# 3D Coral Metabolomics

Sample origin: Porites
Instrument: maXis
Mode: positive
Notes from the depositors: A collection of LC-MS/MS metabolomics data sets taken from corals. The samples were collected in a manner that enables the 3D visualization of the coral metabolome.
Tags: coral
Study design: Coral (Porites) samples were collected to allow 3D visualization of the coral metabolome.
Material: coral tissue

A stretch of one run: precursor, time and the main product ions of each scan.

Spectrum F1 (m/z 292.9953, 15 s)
- mass = 154.9761; i = 100.0
- mass = 172.9869; i = 82.7
- mass = 136.9652; i = 79.9
- mass = 156.9741; i = 30.1
- mass = 139.9531; i = 29.3
- mass = 121.9427; i = 27.0
- mass = 174.9842; i = 25.3
- mass = 214.9789; i = 21.5
- mass = 157.9635; i = 21.2
- mass = 138.9624; i = 20.4

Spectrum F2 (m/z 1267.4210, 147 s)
- mass = 325.1132; i = 100.0
- mass = 487.1638; i = 71.8
- mass = 163.0611; i = 39.9
- mass = 649.2175; i = 27.1
- mass = 145.0488; i = 22.6
- mass = 457.1523; i = 18.8
- mass = 619.2054; i = 18.5
- mass = 326.1118; i = 16.4
- mass = 326.1479; i = 15.7
- mass = 323.3298; i = 15.5

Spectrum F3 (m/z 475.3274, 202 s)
- mass = 475.3262; i = 100.0
- mass = 231.0975; i = 17.8
- mass = 116.0687; i = 17.6
- mass = 156.1190; i = 17.2
- mass = 249.1456; i = 16.1
- mass = 238.1188; i = 15.5
- mass = 161.0582; i = 14.8
- mass = 267.1309; i = 14.8
- mass = 116.8990; i = 14.6
- mass = 141.9763; i = 14.6

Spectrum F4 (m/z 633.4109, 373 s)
- mass = 315.1907; i = 100.0
- mass = 339.1924; i = 91.2
- mass = 340.1967; i = 37.4
- mass = 109.0977; i = 36.8
- mass = 316.1944; i = 34.0
- mass = 323.1933; i = 26.0
- mass = 167.1028; i = 24.7
- mass = 341.2100; i = 22.7
- mass = 159.0796; i = 17.3
- mass = 317.2101; i = 15.7

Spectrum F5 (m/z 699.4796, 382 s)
- mass = 343.2231; i = 100.0
- mass = 361.2335; i = 64.4
- mass = 344.2269; i = 16.6
- mass = 362.2379; i = 13.1
- mass = 363.2437; i = 3.6
- mass = 345.2324; i = 3.2
- mass = 396.2228; i = 2.3

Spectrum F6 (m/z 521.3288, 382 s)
- mass = 145.0466; i = 100.0
- mass = 451.2108; i = 18.2
- mass = 379.0883; i = 16.9
- mass = 377.1927; i = 16.3
- mass = 107.0831; i = 15.7
- mass = 91.0495; i = 14.5
- mass = 129.0733; i = 14.5
- mass = 213.0714; i = 14.1
- mass = 185.1285; i = 13.6
- mass = 215.1745; i = 13.6

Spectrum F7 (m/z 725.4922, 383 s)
- mass = 387.2485; i = 100.0
- mass = 343.2209; i = 19.5
- mass = 387.2115; i = 15.6
- mass = 388.2512; i = 13.8
- mass = 361.2337; i = 9.8
- mass = 385.2349; i = 9.7
- mass = 344.2262; i = 9.6
- mass = 383.2233; i = 9.1
- mass = 389.2042; i = 8.2
- mass = 389.2562; i = 7.1

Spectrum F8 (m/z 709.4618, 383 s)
- mass = 371.2177; i = 100.0
- mass = 372.2223; i = 35.2
- mass = 343.2218; i = 27.6
- mass = 361.2310; i = 24.1
- mass = 371.1642; i = 17.2
- mass = 387.2502; i = 16.5
- mass = 387.2162; i = 15.7
- mass = 362.2368; i = 14.4
- mass = 344.2301; i = 12.9
- mass = 388.2481; i = 11.1

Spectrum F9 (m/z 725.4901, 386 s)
- mass = 387.2489; i = 100.0
- mass = 343.2211; i = 46.0
- mass = 388.2537; i = 28.4
- mass = 361.2325; i = 28.3
- mass = 383.2132; i = 22.9
- mass = 366.2095; i = 15.7
- mass = 385.2295; i = 14.3
- mass = 365.2039; i = 14.1
- mass = 362.2368; i = 12.0
- mass = 389.2619; i = 8.8

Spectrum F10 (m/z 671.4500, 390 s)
- mass = 377.2286; i = 100.0
- mass = 349.2331; i = 59.0
- mass = 378.2328; i = 44.7
- mass = 90.0621; i = 15.5
- mass = 373.2303; i = 15.1
- mass = 343.2216; i = 15.0
- mass = 371.1591; i = 14.8
- mass = 329.2067; i = 13.8
- mass = 657.3443; i = 13.6
- mass = 119.0843; i = 13.4

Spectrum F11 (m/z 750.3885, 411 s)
- mass = 750.3878; i = 100.0
- mass = 399.2462; i = 36.1
- mass = 373.2365; i = 22.2
- mass = 372.7416; i = 19.7
- mass = 430.6924; i = 19.7
- mass = 238.1776; i = 19.5
- mass = 319.2205; i = 18.0
- mass = 397.2322; i = 18.0
- mass = 337.0982; i = 16.9
- mass = 385.2915; i = 16.9

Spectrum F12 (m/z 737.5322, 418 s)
- mass = 371.2556; i = 100.0
- mass = 389.2650; i = 69.5
- mass = 372.2579; i = 36.2
- mass = 390.2670; i = 24.4
- mass = 371.1604; i = 14.5
- mass = 393.2349; i = 11.0
- mass = 391.2708; i = 8.0
- mass = 369.2386; i = 7.9
- mass = 183.0580; i = 7.6
- mass = 391.2215; i = 6.0

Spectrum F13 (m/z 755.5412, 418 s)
- mass = 389.2658; i = 100.0
- mass = 371.2555; i = 90.6
- mass = 390.2666; i = 32.0
- mass = 372.2588; i = 28.1
- mass = 393.2338; i = 23.4
- mass = 403.2755; i = 12.9
- mass = 411.2404; i = 12.4
- mass = 292.2243; i = 9.5
- mass = 387.2193; i = 9.3
- mass = 389.2148; i = 9.1

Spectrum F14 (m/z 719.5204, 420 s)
- mass = 371.2538; i = 100.0
- mass = 369.2385; i = 49.3
- mass = 372.2594; i = 14.3
- mass = 389.2653; i = 13.8
- mass = 353.2462; i = 11.4
- mass = 371.1562; i = 11.0
- mass = 355.2225; i = 9.4
- mass = 373.2367; i = 7.3
- mass = 399.2561; i = 7.1
- mass = 375.2463; i = 6.8

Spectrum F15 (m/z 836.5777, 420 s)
- mass = 488.3100; i = 100.0
- mass = 445.2686; i = 54.8
- mass = 510.2934; i = 45.4
- mass = 489.3119; i = 41.3
- mass = 176.9878; i = 15.8
- mass = 488.4004; i = 15.3
- mass = 427.2588; i = 13.5
- mass = 490.3271; i = 12.7
- mass = 487.9393; i = 12.4
- mass = 488.2254; i = 10.4

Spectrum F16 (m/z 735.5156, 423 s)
- mass = 369.2392; i = 100.0
- mass = 371.2528; i = 83.1
- mass = 389.2651; i = 73.8
- mass = 371.1580; i = 15.3
- mass = 372.2576; i = 13.6
- mass = 370.2451; i = 13.2
- mass = 367.2158; i = 11.6
- mass = 353.2414; i = 9.8
- mass = 390.2655; i = 9.2
- mass = 373.2602; i = 9.0

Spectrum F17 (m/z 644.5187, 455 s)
- mass = 518.4909; i = 100.0
- mass = 500.4812; i = 83.9
- mass = 519.4929; i = 50.1
- mass = 262.2533; i = 36.7
- mass = 501.4824; i = 31.1
- mass = 280.2793; i = 17.7
- mass = 245.2295; i = 16.1
- mass = 463.2008; i = 15.4
- mass = 502.4858; i = 14.8
- mass = 252.2301; i = 13.9

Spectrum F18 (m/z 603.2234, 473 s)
- mass = 603.2233; i = 100.0
- mass = 527.2054; i = 97.2
- mass = 499.2101; i = 84.8
- mass = 498.2045; i = 70.9
- mass = 528.2084; i = 54.2
- mass = 500.2164; i = 40.8
- mass = 544.2110; i = 29.1
- mass = 483.2144; i = 26.2
- mass = 529.1856; i = 24.3
- mass = 543.1990; i = 16.8

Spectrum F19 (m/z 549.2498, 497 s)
- mass = 549.2484; i = 100.0
- mass = 521.2513; i = 83.9
- mass = 503.2405; i = 67.5
- mass = 476.2213; i = 47.3
- mass = 522.2568; i = 44.6
- mass = 504.2521; i = 31.1
- mass = 505.2544; i = 28.1
- mass = 477.2584; i = 27.4
- mass = 477.2223; i = 26.3
- mass = 461.1873; i = 17.2

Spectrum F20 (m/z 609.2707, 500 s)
- mass = 609.2696; i = 100.0
- mass = 327.2265; i = 71.9
- mass = 550.2579; i = 55.9
- mass = 80.9477; i = 17.1
- mass = 328.2255; i = 16.2
- mass = 417.3712; i = 14.7
- mass = 209.1092; i = 13.4
- mass = 465.3064; i = 13.2
- mass = 551.2662; i = 13.0
- mass = 168.0399; i = 12.2

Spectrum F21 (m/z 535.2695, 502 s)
- mass = 535.2687; i = 100.0
- mass = 533.2554; i = 45.4
- mass = 507.2829; i = 28.0
- mass = 435.2569; i = 17.5
- mass = 391.3161; i = 13.6
- mass = 461.2224; i = 13.2
- mass = 201.1123; i = 12.5
- mass = 203.0565; i = 12.3
- mass = 238.0054; i = 11.8
- mass = 412.3262; i = 11.8

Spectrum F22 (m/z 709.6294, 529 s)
- mass = 367.3168; i = 100.0
- mass = 365.3033; i = 54.4
- mass = 368.3203; i = 21.2
- mass = 366.3022; i = 14.3
- mass = 368.3648; i = 3.8
- mass = 544.1816; i = 3.1
- mass = 523.5275; i = 3.0
- mass = 283.2683; i = 2.8
- mass = 371.1690; i = 2.7
- mass = 261.1090; i = 2.6

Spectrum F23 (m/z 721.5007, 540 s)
- mass = 721.5009; i = 100.0
- mass = 163.1467; i = 11.7
- mass = 347.0009; i = 11.2
- mass = 95.0866; i = 10.9
- mass = 185.0481; i = 10.3
- mass = 348.7769; i = 10.3
- mass = 307.2223; i = 10.2
- mass = 404.8693; i = 10.0
- mass = 122.1015; i = 9.7
- mass = 178.1211; i = 9.7

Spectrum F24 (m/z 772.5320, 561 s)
- mass = 772.5338; i = 100.0
- mass = 184.0748; i = 13.6
- mass = 611.4875; i = 10.3
- mass = 177.1141; i = 9.7
- mass = 256.8131; i = 9.3
- mass = 430.6935; i = 9.0
- mass = 372.7415; i = 7.5
- mass = 503.8357; i = 7.5
- mass = 545.2401; i = 7.4
- mass = 190.9075; i = 7.3

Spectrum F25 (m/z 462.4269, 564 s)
- mass = 135.1223; i = 100.0
- mass = 137.0899; i = 92.0
- mass = 247.0883; i = 88.0
- mass = 262.8593; i = 85.4
- mass = 429.2560; i = 84.0
- mass = 312.2592; i = 82.7
- mass = 242.8476; i = 81.3
- mass = 395.2896; i = 74.7
- mass = 221.0670; i = 73.3
- mass = 460.2150; i = 72.0

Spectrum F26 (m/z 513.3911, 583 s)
- mass = 513.3873; i = 100.0
- mass = 485.3394; i = 11.9
- mass = 198.8635; i = 11.0
- mass = 477.1541; i = 10.7
- mass = 381.8073; i = 10.2
- mass = 434.3707; i = 10.2
- mass = 218.0129; i = 10.0
- mass = 282.9878; i = 10.0
- mass = 371.1810; i = 9.8
- mass = 255.1402; i = 9.3

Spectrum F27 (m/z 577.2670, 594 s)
- mass = 519.3110; i = 100.0
- mass = 520.3101; i = 25.6
- mass = 575.3739; i = 20.0
- mass = 521.3176; i = 15.9
- mass = 186.1204; i = 12.5
- mass = 575.4147; i = 12.5
- mass = 148.0568; i = 12.3
- mass = 121.0690; i = 11.0
- mass = 130.0581; i = 11.0
- mass = 142.9019; i = 11.0

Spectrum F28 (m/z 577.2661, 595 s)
- mass = 519.3045; i = 100.0
- mass = 142.9362; i = 63.0
- mass = 520.3104; i = 21.2
- mass = 521.3156; i = 15.0
- mass = 519.3734; i = 12.5
- mass = 186.0929; i = 12.2
- mass = 233.1935; i = 11.8
- mass = 310.3373; i = 11.2
- mass = 282.2768; i = 10.6
- mass = 331.0135; i = 10.4

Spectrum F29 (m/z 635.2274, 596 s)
- mass = 519.3074; i = 100.0
- mass = 198.8604; i = 24.9
- mass = 519.4111; i = 22.1
- mass = 255.2331; i = 20.9
- mass = 520.3103; i = 20.7
- mass = 521.3165; i = 18.8
- mass = 559.4889; i = 16.7
- mass = 336.8365; i = 16.2
- mass = 185.0855; i = 16.0
- mass = 138.8997; i = 15.8

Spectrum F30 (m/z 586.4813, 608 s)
- mass = 586.4812; i = 100.0
- mass = 299.7730; i = 12.9
- mass = 266.0961; i = 12.7
- mass = 296.1666; i = 12.6
- mass = 471.3795; i = 12.4
- mass = 229.1680; i = 11.7
- mass = 254.8230; i = 11.3
- mass = 274.8279; i = 11.1
- mass = 271.2246; i = 10.9
- mass = 125.1316; i = 10.4

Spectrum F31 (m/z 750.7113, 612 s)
- mass = 432.6896; i = 100.0
- mass = 430.6955; i = 98.3
- mass = 374.7325; i = 66.5
- mass = 372.7362; i = 59.6
- mass = 428.7016; i = 49.5
- mass = 427.7362; i = 35.9
- mass = 254.8196; i = 34.7
- mass = 486.6535; i = 34.3
- mass = 256.8199; i = 32.2
- mass = 376.7322; i = 31.2

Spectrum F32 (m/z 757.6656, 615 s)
- mass = 432.6920; i = 100.0
- mass = 490.6544; i = 80.9
- mass = 488.6553; i = 55.3
- mass = 430.6938; i = 42.1
- mass = 376.7346; i = 31.2
- mass = 256.8177; i = 27.4
- mass = 544.6144; i = 24.8
- mass = 546.6135; i = 24.6
- mass = 486.6615; i = 23.2
- mass = 254.8205; i = 23.0

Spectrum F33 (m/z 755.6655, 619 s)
- mass = 490.6519; i = 100.0
- mass = 488.6528; i = 91.6
- mass = 432.6924; i = 79.6
- mass = 434.6883; i = 67.6
- mass = 430.6948; i = 44.5
- mass = 376.7262; i = 41.8
- mass = 436.6938; i = 39.0
- mass = 254.8174; i = 35.5
- mass = 256.8201; i = 31.1
- mass = 486.6583; i = 27.2

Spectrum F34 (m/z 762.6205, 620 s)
- mass = 548.6116; i = 100.0
- mass = 432.6971; i = 67.9
- mass = 550.6122; i = 55.8
- mass = 546.6140; i = 54.1
- mass = 430.6940; i = 47.6
- mass = 254.8281; i = 43.5
- mass = 488.6540; i = 39.8
- mass = 604.5636; i = 36.5
- mass = 434.6896; i = 32.1
- mass = 428.6923; i = 27.1

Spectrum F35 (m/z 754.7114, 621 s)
- mass = 432.6924; i = 100.0
- mass = 488.6546; i = 89.0
- mass = 490.6531; i = 85.3
- mass = 434.6881; i = 54.7
- mass = 430.6941; i = 52.9
- mass = 374.7311; i = 37.8
- mass = 486.6579; i = 35.6
- mass = 492.6515; i = 31.1
- mass = 269.2471; i = 27.0
- mass = 436.6888; i = 26.6

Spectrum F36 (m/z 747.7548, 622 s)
- mass = 372.7376; i = 100.0
- mass = 428.6956; i = 92.2
- mass = 425.7421; i = 62.8
- mass = 430.6975; i = 61.0
- mass = 369.7827; i = 53.0
- mass = 370.7372; i = 53.0
- mass = 374.7332; i = 51.7
- mass = 427.7383; i = 35.4
- mass = 256.8181; i = 32.8
- mass = 429.7381; i = 32.6

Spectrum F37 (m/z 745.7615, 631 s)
- mass = 369.7784; i = 100.0
- mass = 372.7384; i = 100.0
- mass = 370.7402; i = 83.8
- mass = 428.7033; i = 76.9
- mass = 374.7357; i = 57.2
- mass = 425.7476; i = 54.9
- mass = 427.7392; i = 53.9
- mass = 371.7766; i = 48.7
- mass = 314.7792; i = 34.4
- mass = 475.7950; i = 30.8

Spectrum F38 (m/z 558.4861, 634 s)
- mass = 558.4863; i = 100.0
- mass = 140.9034; i = 13.0
- mass = 268.9118; i = 12.7
- mass = 520.5721; i = 9.9
- mass = 171.0921; i = 9.8
- mass = 304.2747; i = 9.6
- mass = 200.1723; i = 9.5
- mass = 111.0466; i = 9.3
- mass = 299.8558; i = 9.3
- mass = 221.0883; i = 9.2

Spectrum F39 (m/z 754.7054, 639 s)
- mass = 432.6911; i = 100.0
- mass = 488.6553; i = 82.1
- mass = 490.6511; i = 68.3
- mass = 430.6931; i = 68.1
- mass = 434.6926; i = 65.5
- mass = 486.6516; i = 31.2
- mass = 428.7015; i = 21.4
- mass = 544.6193; i = 20.9
- mass = 256.8189; i = 19.6
- mass = 198.8618; i = 19.2

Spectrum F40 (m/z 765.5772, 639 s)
- mass = 548.6085; i = 100.0
- mass = 372.7338; i = 77.6
- mass = 550.6077; i = 61.4
- mass = 552.5997; i = 60.4
- mass = 430.6971; i = 56.1
- mass = 314.7759; i = 49.2
- mass = 256.8185; i = 48.0
- mass = 254.8223; i = 44.2
- mass = 432.6901; i = 43.3
- mass = 434.6931; i = 43.3

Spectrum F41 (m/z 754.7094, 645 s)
- mass = 490.6509; i = 100.0
- mass = 430.6961; i = 91.3
- mass = 487.6957; i = 89.4
- mass = 432.6935; i = 87.3
- mass = 543.6514; i = 82.8
- mass = 541.6636; i = 69.8
- mass = 540.6985; i = 55.8
- mass = 483.6994; i = 52.4
- mass = 485.6959; i = 46.6
- mass = 434.6887; i = 46.3

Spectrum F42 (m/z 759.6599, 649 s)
- mass = 546.6098; i = 100.0
- mass = 488.6558; i = 85.3
- mass = 548.6043; i = 84.2
- mass = 432.6922; i = 65.1
- mass = 430.6972; i = 63.1
- mass = 256.8203; i = 59.0
- mass = 372.7381; i = 59.0
- mass = 544.6191; i = 58.4
- mass = 486.6531; i = 55.1
- mass = 428.6986; i = 38.5

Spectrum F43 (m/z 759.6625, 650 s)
- mass = 490.6528; i = 100.0
- mass = 546.6119; i = 76.2
- mass = 488.6537; i = 42.1
- mass = 548.6094; i = 41.2
- mass = 436.6824; i = 38.3
- mass = 256.8224; i = 32.9
- mass = 430.6951; i = 30.2
- mass = 432.6890; i = 29.7
- mass = 428.6915; i = 26.2
- mass = 254.8222; i = 25.8

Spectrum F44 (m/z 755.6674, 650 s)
- mass = 488.6548; i = 100.0
- mass = 432.6938; i = 86.2
- mass = 490.6504; i = 75.0
- mass = 430.6948; i = 63.2
- mass = 434.6895; i = 45.0
- mass = 544.6168; i = 33.1
- mass = 485.6967; i = 28.7
- mass = 486.6548; i = 24.7
- mass = 258.8159; i = 21.9
- mass = 254.8245; i = 20.6

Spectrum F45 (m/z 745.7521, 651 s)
- mass = 372.7358; i = 100.0
- mass = 374.7348; i = 95.5
- mass = 427.7407; i = 55.9
- mass = 369.7776; i = 54.8
- mass = 425.7415; i = 52.8
- mass = 428.6959; i = 46.8
- mass = 370.7368; i = 45.6
- mass = 367.7811; i = 45.4
- mass = 478.7431; i = 33.1
- mass = 256.8191; i = 32.4

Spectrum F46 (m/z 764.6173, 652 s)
- mass = 548.6098; i = 100.0
- mass = 490.6521; i = 78.9
- mass = 432.6913; i = 74.2
- mass = 604.5698; i = 58.6
- mass = 550.6064; i = 49.3
- mass = 546.6071; i = 45.3
- mass = 430.6981; i = 41.6
- mass = 488.6581; i = 37.7
- mass = 314.7787; i = 35.8
- mass = 254.8224; i = 29.8

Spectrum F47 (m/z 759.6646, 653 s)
- mass = 490.6515; i = 100.0
- mass = 546.6145; i = 73.5
- mass = 548.6152; i = 56.3
- mass = 432.6929; i = 50.8
- mass = 254.8237; i = 30.8
- mass = 488.6571; i = 29.0
- mass = 544.6222; i = 28.2
- mass = 550.6135; i = 19.2
- mass = 430.6992; i = 19.0
- mass = 376.7250; i = 18.9

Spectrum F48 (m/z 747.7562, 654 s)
- mass = 428.7003; i = 100.0
- mass = 372.7367; i = 79.2
- mass = 370.7405; i = 58.3
- mass = 374.7339; i = 57.4
- mass = 483.7009; i = 50.2
- mass = 427.7339; i = 47.1
- mass = 430.6987; i = 37.7
- mass = 425.7468; i = 33.4
- mass = 371.7782; i = 33.0
- mass = 256.8177; i = 32.1

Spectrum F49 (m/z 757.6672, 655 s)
- mass = 490.6528; i = 100.0
- mass = 488.6571; i = 72.0
- mass = 432.6935; i = 43.6
- mass = 546.6110; i = 42.4
- mass = 548.6100; i = 39.6
- mass = 372.7379; i = 36.1
- mass = 256.8191; i = 26.8
- mass = 544.6170; i = 23.0
- mass = 434.6905; i = 20.9
- mass = 430.6967; i = 18.8

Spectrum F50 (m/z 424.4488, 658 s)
- mass = 424.4486; i = 100.0
- mass = 257.2608; i = 19.7
- mass = 180.9921; i = 16.7
- mass = 124.0795; i = 16.2
- mass = 200.2336; i = 16.0
- mass = 116.1051; i = 15.7
- mass = 296.1488; i = 15.5
- mass = 213.0049; i = 15.1
- mass = 175.0984; i = 13.9
- mass = 151.1078; i = 13.0

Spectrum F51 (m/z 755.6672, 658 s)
- mass = 490.6501; i = 100.0
- mass = 432.6952; i = 98.2
- mass = 434.6846; i = 87.2
- mass = 430.6938; i = 84.7
- mass = 488.6542; i = 83.3
- mass = 486.6566; i = 61.3
- mass = 374.7362; i = 45.8
- mass = 254.8226; i = 38.9
- mass = 487.6909; i = 37.9
- mass = 428.6940; i = 34.0

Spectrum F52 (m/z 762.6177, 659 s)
- mass = 548.6105; i = 100.0
- mass = 430.6966; i = 73.2
- mass = 256.8208; i = 60.4
- mass = 432.6932; i = 59.8
- mass = 486.6647; i = 49.7
- mass = 314.7761; i = 47.3
- mass = 546.6185; i = 46.9
- mass = 488.6530; i = 40.7
- mass = 550.6100; i = 36.6
- mass = 428.7011; i = 35.1

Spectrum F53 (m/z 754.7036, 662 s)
- mass = 432.6924; i = 100.0
- mass = 488.6534; i = 91.5
- mass = 430.6955; i = 83.0
- mass = 490.6510; i = 69.4
- mass = 434.6889; i = 49.9
- mass = 486.6577; i = 46.7
- mass = 374.7343; i = 42.5
- mass = 544.6148; i = 41.2
- mass = 487.6898; i = 33.3
- mass = 485.6978; i = 28.7

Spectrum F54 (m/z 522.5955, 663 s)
- mass = 522.5919; i = 100.0
- mass = 270.3107; i = 13.4
- mass = 148.0058; i = 11.3
- mass = 343.2296; i = 7.1
- mass = 233.0300; i = 6.8
- mass = 190.0185; i = 6.7
- mass = 162.0108; i = 6.5
- mass = 268.2857; i = 6.5
- mass = 138.9045; i = 6.4
- mass = 147.0137; i = 6.4

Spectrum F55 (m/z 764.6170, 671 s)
- mass = 550.6063; i = 100.0
- mass = 548.6121; i = 66.9
- mass = 432.6963; i = 61.0
- mass = 488.6518; i = 57.6
- mass = 604.5730; i = 45.7
- mass = 256.8165; i = 43.5
- mass = 552.6006; i = 40.7
- mass = 370.7340; i = 39.4
- mass = 546.6132; i = 39.2
- mass = 372.7354; i = 37.9

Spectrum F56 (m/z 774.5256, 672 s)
- mass = 666.5216; i = 100.0
- mass = 668.5214; i = 59.3
- mass = 546.6210; i = 56.2
- mass = 550.6081; i = 47.6
- mass = 606.5834; i = 40.4
- mass = 548.6100; i = 39.3
- mass = 612.5540; i = 38.5
- mass = 608.5707; i = 36.5
- mass = 372.7414; i = 32.9
- mass = 425.7368; i = 32.3

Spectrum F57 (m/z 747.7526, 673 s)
- mass = 430.6941; i = 100.0
- mass = 372.7363; i = 69.8
- mass = 432.6880; i = 62.2
- mass = 376.7336; i = 55.4
- mass = 374.7365; i = 53.3
- mass = 427.7439; i = 43.2
- mass = 370.7368; i = 40.3
- mass = 428.6993; i = 39.7
- mass = 314.7781; i = 38.4
- mass = 425.7428; i = 37.2

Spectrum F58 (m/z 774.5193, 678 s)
- mass = 256.8178; i = 100.0
- mass = 374.7294; i = 55.0
- mass = 430.6911; i = 51.7
- mass = 432.6943; i = 46.4
- mass = 372.7350; i = 43.7
- mass = 550.6035; i = 43.4
- mass = 548.6140; i = 41.7
- mass = 254.8184; i = 40.9
- mass = 490.6513; i = 38.1
- mass = 436.6769; i = 34.8

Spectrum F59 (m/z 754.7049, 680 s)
- mass = 432.6918; i = 100.0
- mass = 488.6514; i = 85.4
- mass = 430.6939; i = 66.7
- mass = 490.6519; i = 64.2
- mass = 434.6922; i = 55.1
- mass = 486.6569; i = 52.8
- mass = 428.6986; i = 44.9
- mass = 256.8193; i = 30.5
- mass = 372.7385; i = 28.3
- mass = 258.8156; i = 25.9

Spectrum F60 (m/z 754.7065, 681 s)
- mass = 432.6902; i = 100.0
- mass = 488.6549; i = 53.1
- mass = 430.6949; i = 49.9
- mass = 490.6530; i = 40.7
- mass = 434.6891; i = 28.4
- mass = 486.6570; i = 24.9
- mass = 254.8206; i = 21.8
- mass = 372.7388; i = 17.6
- mass = 485.6966; i = 16.8
- mass = 428.6951; i = 15.2
